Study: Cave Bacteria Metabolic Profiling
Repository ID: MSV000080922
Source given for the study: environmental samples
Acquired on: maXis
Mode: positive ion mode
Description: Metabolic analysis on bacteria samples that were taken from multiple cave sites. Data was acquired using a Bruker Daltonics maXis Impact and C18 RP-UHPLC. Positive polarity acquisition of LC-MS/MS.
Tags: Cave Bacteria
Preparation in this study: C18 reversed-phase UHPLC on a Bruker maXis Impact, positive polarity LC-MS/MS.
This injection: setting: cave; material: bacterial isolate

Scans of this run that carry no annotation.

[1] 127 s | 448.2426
(84.080,20)
(120.080,55)
(121.080,14)
(129.104,38)
(130.049,20)
(136.076,34)
(144.049,13)
(144.103,17)
(148.060,15)
(157.101,14)
(162.054,26)
(183.110,14)
(185.091,19)
(190.050,100)
(191.049,15)
(193.095,16)
(193.123,14)
(223.164,16)
(229.154,13)
(244.129,27)
(261.124,18)
(377.189,17)

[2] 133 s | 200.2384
(56.949,4)
(85.082,5)
(93.070,5)
(102.090,5)
(116.144,13)
(121.994,5)
(128.077,5)
(129.071,6)
(129.098,5)
(140.000,7)
(146.049,5)
(146.076,5)
(151.047,6)
(152.063,5)
(153.106,5)
(154.047,5)
(154.072,7)
(169.053,5)
(169.131,5)
(190.123,5)
(194.950,5)
(200.238,100)

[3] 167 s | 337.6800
(84.045,13)
(86.098,10)
(110.072,8)
(115.088,9)
(119.052,7)
(120.081,25)
(129.103,16)
(130.050,44)
(131.053,8)
(136.077,59)
(141.102,8)
(143.118,75)
(144.121,8)
(147.077,69)
(169.133,8)
(171.115,11)
(227.104,27)
(233.129,62)
(234.133,10)
(244.130,100)
(245.130,12)
(261.124,13)

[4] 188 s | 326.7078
(84.081,31)
(86.099,39)
(110.072,33)
(120.082,64)
(128.111,41)
(129.104,16)
(130.052,51)
(141.105,19)
(143.119,15)
(147.077,100)
(159.091,16)
(169.099,18)
(169.136,83)
(183.152,37)
(185.169,55)
(195.082,20)
(211.145,21)
(213.163,30)
(227.106,21)
(227.144,16)
(244.131,73)
(245.133,22)

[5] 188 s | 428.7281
(86.099,29)
(116.072,31)
(120.082,45)
(127.089,35)
(129.103,42)
(130.051,30)
(141.104,57)
(143.119,36)
(148.063,27)
(155.084,100)
(169.100,49)
(169.136,30)
(183.152,36)
(186.125,52)
(187.076,25)
(197.131,24)
(211.147,25)
(256.131,26)
(284.126,100)
(285.131,25)
(369.216,30)
(397.211,24)

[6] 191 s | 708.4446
(116.073,11)
(169.138,14)
(183.154,12)
(197.133,28)
(199.113,24)
(211.149,12)
(213.129,98)
(214.132,12)
(296.204,25)
(298.183,68)
(299.186,12)
(312.199,25)
(369.258,18)
(395.275,10)
(397.254,100)
(398.257,20)
(427.263,17)
(468.327,13)
(478.315,16)
(496.324,83)
(497.328,28)
(708.440,18)

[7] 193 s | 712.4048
(116.074,10)
(159.082,10)
(183.154,42)
(184.157,8)
(187.077,13)
(197.134,8)
(211.150,56)
(213.130,9)
(215.146,12)
(217.124,64)
(286.147,9)
(294.189,15)
(312.200,100)
(313.203,17)
(383.203,15)
(409.256,11)
(427.266,77)
(428.269,19)
(496.290,11)
(498.267,8)
(597.339,32)
(598.339,9)

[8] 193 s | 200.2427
(72.941,5)
(103.061,4)
(111.055,6)
(112.064,6)
(115.984,5)
(116.148,19)
(116.933,4)
(117.151,5)
(122.074,5)
(125.065,5)
(128.950,5)
(138.093,4)
(146.062,5)
(149.995,5)
(153.106,5)
(154.076,7)
(155.069,5)
(156.178,5)
(160.082,5)
(181.076,7)
(183.030,5)
(200.243,100)

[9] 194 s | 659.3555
(169.102,3)
(171.118,4)
(217.139,22)
(218.142,3)
(245.121,100)
(246.124,11)
(268.173,8)
(273.166,2)
(316.174,3)
(387.247,4)
(392.190,4)
(415.241,3)
(489.247,14)
(490.248,4)
(560.283,2)
(657.339,5)

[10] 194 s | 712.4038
(116.074,14)
(183.154,37)
(187.075,12)
(187.111,10)
(197.135,10)
(211.150,54)
(213.129,18)
(215.145,9)
(217.124,73)
(241.123,9)
(244.134,9)
(286.147,11)
(294.188,17)
(312.199,100)
(313.202,17)
(314.178,9)
(383.202,14)
(409.254,13)
(427.266,64)
(428.267,23)
(496.289,9)
(597.336,33)

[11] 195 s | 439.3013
(86.098,5)
(98.063,7)
(126.058,6)
(167.123,2)
(183.154,19)
(184.157,2)
(195.116,6)
(211.149,16)
(229.161,100)
(230.163,13)
(308.202,2)
(326.215,70)
(327.217,14)
(328.220,3)
(439.303,2)

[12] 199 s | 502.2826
(86.098,40)
(110.072,32)
(120.082,100)
(121.083,26)
(129.105,88)
(143.121,32)
(157.099,26)
(159.078,33)
(173.096,29)
(174.099,27)
(183.153,44)
(185.095,37)
(186.088,30)
(201.126,55)
(213.128,28)
(215.144,37)
(219.120,27)
(226.157,34)
(229.121,50)
(245.129,50)
(387.158,35)
(456.210,45)
